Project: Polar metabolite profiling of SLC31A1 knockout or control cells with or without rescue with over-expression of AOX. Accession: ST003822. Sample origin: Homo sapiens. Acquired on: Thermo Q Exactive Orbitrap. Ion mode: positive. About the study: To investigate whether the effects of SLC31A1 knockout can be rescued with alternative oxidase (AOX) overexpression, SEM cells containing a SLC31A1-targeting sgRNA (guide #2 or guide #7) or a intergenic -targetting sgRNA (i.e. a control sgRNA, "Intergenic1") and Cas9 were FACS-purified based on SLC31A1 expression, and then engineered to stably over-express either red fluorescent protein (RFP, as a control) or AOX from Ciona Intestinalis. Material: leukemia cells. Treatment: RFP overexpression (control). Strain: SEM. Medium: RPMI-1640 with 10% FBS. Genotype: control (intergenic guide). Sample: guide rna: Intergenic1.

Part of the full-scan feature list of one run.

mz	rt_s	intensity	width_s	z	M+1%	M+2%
231.097	609	6.5e5	23	1	11	-
249.045	609	6.4e5	15	-	-	-
365.068	610	8.1e5	27	1	10	-
263.124	622	5.8e5	12	1	10	-
335.073	625	4.1e5	12	1	9	-
347.071	627	1.1e6	29	-	-	-
347.058	631	4.5e5	18	-	-	-
348.055	633	7.1e5	17	1	16	-
364.098	633	4.1e5	33	-	-	-
342.102	634	1.0e6	18	1	11	-
393.102	636	1.0e6	18	1	14	-
340.086	636	6.4e5	20	1	11	-
304.066	636	5.2e5	18	1	14	-
249.061	636	5.0e5	12	-	-	-
226.056	639	8.9e5	17	-	-	-
231.011	639	8.0e5	14	1	9	-
442.062	639	5.8e5	14	1	14	-
275.040	639	3.6e5	14	1	12	-
365.081	642	5.7e6	26	1	13	3
210.061	644	2.5e6	15	1	7	2
335.058	644	4.2e5	17	1	9	-
330.102	644	3.8e5	15	-	-	-
584.087	645	1.1e6	14	1	18	6
508.002	647	2.2e6	18	1	12	3
405.008	648	3.5e6	17	1	11	3
422.035	650	3.2e6	15	1	10	3
382.078	650	6.3e5	23	1	13	-
426.990	651	5.0e5	18	1	11	-
177.051	656	6.3e5	11	-	-	-
364.065	656	6.2e5	14	-	-	-
134.045	656	4.9e5	11	-	-	-
291.130	656	4.8e5	12	1	12	-
470.113	660	5.6e5	17	1	18	-
360.113	665	1.4e6	14	1	12	8
305.097	665	1.4e6	12	1	11	-
365.068	665	9.0e5	15	-	-	-
307.065	665	7.1e5	14	1	13	-
327.079	665	4.1e5	12	-	-	-
277.103	668	5.8e5	11	1	9	-
404.024	671	1.9e6	17	1	10	3
364.098	682	1.7e6	12	1	13	4
184.108	686	3.9e5	83	1	11	-
164.067	686	3.8e5	17	1	9	13
307.077	688	8.0e5	14	1	12	-
366.065	689	7.9e5	17	1	17	-
322.076	694	1.2e6	15	1	12	2
319.076	696	5.2e5	14	1	14	-
619.162	697	4.6e5	14	1	23	10
201.040	702	7.8e5	17	1	7	-
164.103	703	8.5e5	49	1	6	-
484.975	705	6.0e5	18	1	12	-
502.002	705	5.2e5	18	1	10	-
444.031	708	2.5e6	18	1	11	3
307.077	711	4.7e5	14	-	-	-
361.039	720	9.4e5	18	1	16	-
378.066	720	5.9e5	18	1	15	-
383.021	720	4.6e5	17	1	16	-
483.991	725	3.7e5	18	1	10	-
400.088	728	8.8e5	14	1	12	-
480.098	729	5.4e5	17	1	20	-
402.086	734	5.3e5	15	1	14	-
133.097	749	5.2e5	23	1	6	-
171.149	762	9.4e5	11	-	-	-
366.065	762	9.3e5	17	1	12	3
371.021	763	5.0e5	17	1	14	-
101.071	799	6.9e5	73	-	-	-
322.076	802	6.6e6	12	1	12	2
344.058	802	4.6e6	12	1	11	2
367.133	802	8.9e5	11	1	14	-
360.032	802	6.7e5	12	-	-	-
304.066	802	6.6e5	12	1	12	-
665.126	802	6.0e5	11	1	27	8
130.086	816	5.7e5	14	1	7	-
155.127	817	1.7e6	23	-	-	-
137.104	819	8.3e5	23	-	-	-
147.113	819	4.2e5	23	1	7	-
175.119	828	1.9e6	5	-	-	-
158.092	845	4.4e5	25	1	7	-
175.119	847	3.4e7	26	1	7	-
176.116	847	4.9e5	28	1	8	-
197.101	847	4.7e5	23	1	9	-
185.127	850	1.0e7	26	-	-	-
184.124	850	4.8e5	26	-	-	-
74.096	859	7.4e5	34	-	-	-
74.096	882	6.7e5	183	-	-	-
128.954	904	2.5e6	6	-	-	-
144.928	904	4.1e5	6	-	-	-
234.918	904	3.7e5	5	-	-	-
128.954	938	1.7e6	6	-	-	-
234.918	938	4.3e5	5	-	-	-
176.103	980	5.8e5	33	-	-	-
128.954	1007	8.4e5	23	-	-	-
164.103	1013	1.0e6	22	1	6	-
128.954	1013	7.9e5	6	-	-	-
164.103	1018	9.9e5	9	-	-	-
128.954	1019	9.4e5	9	-	-	-
165.087	1039	3.0e6	37	1	5	1
128.954	1042	1.1e6	14	-	-	-
168.946	1055	1.9e6	6	-	-	-
128.953	1056	1.5e7	6	-	-	-
